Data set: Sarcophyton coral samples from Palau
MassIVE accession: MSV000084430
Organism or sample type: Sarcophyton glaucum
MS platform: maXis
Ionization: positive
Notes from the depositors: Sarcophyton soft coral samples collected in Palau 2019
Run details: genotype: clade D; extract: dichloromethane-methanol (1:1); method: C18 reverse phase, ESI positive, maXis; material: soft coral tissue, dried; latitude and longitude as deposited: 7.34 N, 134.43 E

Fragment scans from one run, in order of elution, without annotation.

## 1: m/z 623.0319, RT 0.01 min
- Intense: 623.0319,540.0037
- Moderate: 477.9853,558.0153,393.9635,475.9897,455.9822,413.9706,415.9653
- Faint: 331.9437,541.0060,351.9489,457.9777,289.9285,373.9566,290.9135,353.9465,287.9337,291.9238

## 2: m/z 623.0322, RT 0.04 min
- Intense: 623.0317,540.0033
- Moderate: 477.9853,558.0151,393.9626,455.9820,475.9893,413.9693,415.9650
- Faint: 331.9424,541.0057,351.9492,457.9771,289.9299,478.9818,269.9206

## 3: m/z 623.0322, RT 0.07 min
- Intense: 623.0317,540.0034
- Moderate: 477.9844,558.0150,393.9626,475.9895,455.9825,415.9652,413.9695,331.9425,541.0078
- Faint: 289.9297,351.9493,457.9781,269.9225,290.9126,353.9472,395.9588

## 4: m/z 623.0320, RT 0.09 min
- Intense: 623.0316,540.0031
- Moderate: 477.9843,558.0144,475.9891,393.9623,455.9819,413.9695,415.9648,331.9423
- Faint: 541.0054,351.9497,289.9285,457.9775,269.9206,478.9834,290.9142

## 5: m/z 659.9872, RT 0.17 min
- Intense: 341.1985,343.2141,355.1771,339.1823
- Moderate: 327.2188,342.2028,357.1956,345.2226,340.1865,344.2162
- Faint: 359.2410,325.2025,353.2022,337.1705,361.2237,356.2162,328.2135

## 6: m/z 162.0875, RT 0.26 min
- Intense: 162.0874
- Moderate: 102.0585
- Faint: 116.0767,60.9886,130.0582,115.0318,103.0053,86.0608,103.0597,114.0591,84.9945,96.0476,58.0251,160.0717,70.9735

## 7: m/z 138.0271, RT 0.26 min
- Intense: 138.0271,94.0312,92.0152
- Moderate: 93.0223,110.0283,77.9966,96.0111,107.0407
- Faint: 79.0052,95.0341,136.0126,64.9999

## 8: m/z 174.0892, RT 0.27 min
- Intense: 174.0891,98.0632,142.0588
- Moderate: 127.0337,114.0600,83.0367,82.0296
- Faint: 128.0775,90.8689,87.0330,143.0617,102.0579,84.0426,126.0257,96.0474,112.0805,71.0224

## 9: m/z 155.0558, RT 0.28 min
- Intense: 109.0443,110.0517,155.0558
- Moderate: 95.0266,137.0429
- Faint: 111.0578

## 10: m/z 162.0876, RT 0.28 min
- Intense: 162.0873
- Moderate: 102.0584
- Faint: 86.0604,130.0567,144.0528,116.0763,103.0066,103.0607,160.0693,60.9877,84.9920,70.9717,114.0626,81.9780,137.9690,58.0263,146.0655,93.0190,115.0313,71.0309,101.9904,60.9116,130.0385,102.0274

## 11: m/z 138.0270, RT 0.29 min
- Intense: 138.0273,94.0307,92.0153
- Moderate: 93.0223,110.0281,77.9967
- Faint: 96.0111,79.0043,107.0398,125.0176,65.0000,110.0036,136.0112,77.0007

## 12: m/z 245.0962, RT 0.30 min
- Intense: 186.0775,245.0960
- Moderate: 230.0716,184.0611,137.0429,150.0526,151.0603,199.0853
- Faint: 168.0638,209.0700,183.0527,185.0671,163.0619,166.0496,187.0803,197.0711,199.0519,135.0284,139.0333,153.0410,110.0298,138.0491,118.0931,149.0460,180.8909

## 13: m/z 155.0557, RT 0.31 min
- Intense: 109.0443,110.0519
- Moderate: 155.0559,95.0263
- Faint: 137.0426,111.0576

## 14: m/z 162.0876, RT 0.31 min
- Intense: 162.0875,144.0540
- Moderate: 102.0583,143.0471,117.0379
- Faint: 115.0222,145.0574,155.0340,91.0201,116.0286,77.0021,114.0612,160.0749,57.0483,118.0348,142.0406

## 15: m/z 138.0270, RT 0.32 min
- Intense: 138.0276,94.0310,92.0149
- Moderate: 93.0210,110.0282,77.9969,96.0111
- Faint: 95.0345,79.0056,65.0000,107.0422,125.0181,80.0095,110.9669,66.0067,111.0329

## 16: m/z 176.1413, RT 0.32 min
- Intense: 174.0885,114.0599
- Moderate: 142.0581,145.0583,98.0634,144.0518,127.0334,83.0370,92.8653,128.0793
- Faint: 82.0312,142.0333,128.0376,84.0446,143.0462,88.0383,102.0585,132.0458,91.0225,91.8701,141.0464,107.0170,160.0849,87.0292,74.8961,144.8657,171.0017,131.0587

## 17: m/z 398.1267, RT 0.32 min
- Intense: 164.0453,162.0295
- Moderate: 176.0490,381.0970,325.1062,177.0525
- Faint: 175.0150,146.0309,165.0496,326.1058,353.1061,147.0179,317.2048,115.9313,118.0341,161.0708,133.9432,172.0146,190.0307,232.0594,148.0253

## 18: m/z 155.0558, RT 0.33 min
- Intense: 109.0442,110.0518,155.0558
- Moderate: 95.0265
- Faint: 137.0430,111.0575,68.0110

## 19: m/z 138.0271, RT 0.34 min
- Intense: 138.0271,94.0311
- Moderate: 92.0151,77.9974,93.0219,110.0289
- Faint: 96.0097,79.0050,64.9995,66.0065,125.0176,107.0397,121.0566,122.0405,120.0167

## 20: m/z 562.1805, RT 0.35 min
- Intense: 381.0990,164.0461
- Moderate: 325.1065,162.0295,176.0469,177.0546,382.1022,353.1022
- Faint: 326.1118,165.0490,352.0734,194.0597,190.0286,339.0867,380.1129,172.0153,562.1788,354.1082,371.1142,178.0598,175.0165,148.0248

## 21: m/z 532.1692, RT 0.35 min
- Intense: 164.0455,381.0995,176.0475
- Moderate: 162.0300,325.1068,177.0541,353.1024,190.0286,326.1068,382.1017,165.0492
- Faint: 339.0865,352.0737,148.0263,175.0166,150.0275,172.0128,532.1691,341.1008,163.0336

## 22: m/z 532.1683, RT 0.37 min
- Intense: 164.0460,381.1008,325.1061
- Moderate: 176.0468,162.0299,177.0544,165.0490,353.1034,382.1025
- Faint: 190.0271,326.1085,532.1685,352.0724,341.1031,148.0238,163.0351,146.0344,172.0158,339.0859

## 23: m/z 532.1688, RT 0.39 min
- Intense: 164.0459
- Moderate: 162.0298,381.0991,176.0473,325.1063,353.1029,165.0494,177.0541
- Faint: 190.0280,382.1021,146.0329,352.0721,532.1675,341.1019,326.1092

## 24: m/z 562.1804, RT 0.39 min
- Intense: 381.0988,164.0460,325.1069
- Moderate: 176.0479,353.1049,177.0548,162.0295,382.1040,326.1118,352.0702
- Faint: 172.0138,354.1065,339.0864,194.0579,217.0390,562.1754,380.1168,337.1064,190.0272,135.0167,165.0513,175.0135,182.0588,383.1027,204.0429

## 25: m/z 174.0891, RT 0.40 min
- Intense: 174.0896,98.0633,144.0527
- Moderate: 114.0604,90.8680,142.0597,127.0354,131.9743
- Faint: 83.0360,121.9902,131.9018,149.9159,84.0426,143.0562,103.9777,102.0163,128.9596,92.8668,145.0601,158.0589,133.9003,121.9661,98.9684,128.0760,99.0686,60.9457

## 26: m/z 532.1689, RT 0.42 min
- Intense: 164.0457
- Moderate: 162.0299,381.0989,325.1064,176.0471,353.1028,177.0545,165.0491
- Faint: 146.0337,190.0278,382.1017,352.0724,532.1688,163.0340,341.1008,326.1101

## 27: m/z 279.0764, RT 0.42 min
- Intense: 124.0572,108.0124,204.0232,155.9854
- Moderate: 186.0108,92.0152,213.0936,279.0756
- Faint: 122.0412,125.0605

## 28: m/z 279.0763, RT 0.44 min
- Intense: 124.0573,108.0125,204.0230,155.9860
- Moderate: 92.0148,186.0102,213.0938,279.0771
- Faint: 122.0410,125.0610,95.0266

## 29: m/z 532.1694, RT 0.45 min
- Intense: 164.0460
- Moderate: 381.0993,162.0298,325.1067,176.0468,177.0547,165.0494
- Faint: 353.1025,146.0333,382.1022,532.1650,190.0273,352.0717,326.1084

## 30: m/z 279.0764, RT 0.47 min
- Intense: 124.0576,108.0125,204.0230,155.9852
- Moderate: 92.0154,213.0928,186.0112,279.0766
- Faint: 122.0407,95.0263,156.9866,123.0477,125.0602,93.0202,109.0159

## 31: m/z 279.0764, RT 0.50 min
- Intense: 124.0585,108.0120,155.9860,204.0224
- Moderate: 186.0111,213.0931,92.0144,279.0789
- Faint: 84.9243,122.0433,212.9246,123.0498,169.0711,196.0696,95.0266,64.9978,107.0529,96.0331,80.0144

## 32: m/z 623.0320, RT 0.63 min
- Intense: 623.0316,540.0037
- Moderate: 477.9853,558.0142,475.9890,393.9628,455.9820
- Faint: 413.9696,541.0070,415.9649,331.9417,351.9505,289.9296,353.9463,457.9785,478.9843

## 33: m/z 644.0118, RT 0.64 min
- Intense: 327.2169
- Moderate: 325.2052,341.1970,339.1815,644.0143,328.2221,343.2143,602.0259
- Faint: 340.1885,326.2012,344.2202,337.1655,622.0332,355.1764,623.0267

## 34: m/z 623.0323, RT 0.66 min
- Intense: 623.0314,540.0035
- Moderate: 477.9846,558.0137,475.9886,393.9623,455.9818,415.9650,413.9688,331.9428
- Faint: 541.0046,351.9496,289.9286,457.9775,373.9546,353.9449,290.9136

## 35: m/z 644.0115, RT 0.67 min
- Intense: 327.2181
- Moderate: 339.1808,341.2004,644.0098,325.2027,328.2191,602.0203,342.2004,343.2121
- Faint: 340.1855,326.2072,329.2274,622.0203,337.1721,357.1918,582.0152,603.0176,355.1753

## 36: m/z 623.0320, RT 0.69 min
- Intense: 623.0312,540.0038
- Moderate: 477.9846,558.0145,393.9624,475.9893,455.9824,413.9694,415.9657
- Faint: 331.9427,541.0063,351.9497,457.9776,289.9299,269.9210,353.9451,333.9381

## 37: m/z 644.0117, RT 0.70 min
- Intense: 327.2176
- Moderate: 644.0132,341.1978,325.2022,328.2192,339.1833,602.0213,343.2095
- Faint: 340.1878,342.1990,345.2286,329.2338

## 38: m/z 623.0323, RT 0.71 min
- Intense: 623.0317,540.0034
- Moderate: 477.9852,558.0148,393.9620,475.9903,455.9820,413.9698,331.9424,415.9648,541.0067
- Faint: 351.9502,457.9778,289.9283,269.9210,353.9444,291.9253,329.9460,478.9821,395.9572,290.9145

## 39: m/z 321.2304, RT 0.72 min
- Intense: 107.0535,121.0717,147.0904,119.0550,125.0666,159.0907,105.0373,133.0728,135.0878,93.0358,145.0748,173.1098,141.0650,95.0516,163.1227,109.0698,171.0925
- Moderate: 131.0564,175.1233,97.0312,303.2151,81.0341,151.0860,163.0865,157.0741,161.1080,149.0686,109.0334,123.0497,139.0851,301.2004,201.1408,143.0583,123.0870,177.1043,187.1232

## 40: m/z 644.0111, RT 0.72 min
- Intense: 327.2176
- Moderate: 328.2211,341.1983,343.2169,325.2018,339.1807,644.0074,602.0254
- Faint: 340.1855,342.2068,326.2106,603.0247,622.0284,323.1827
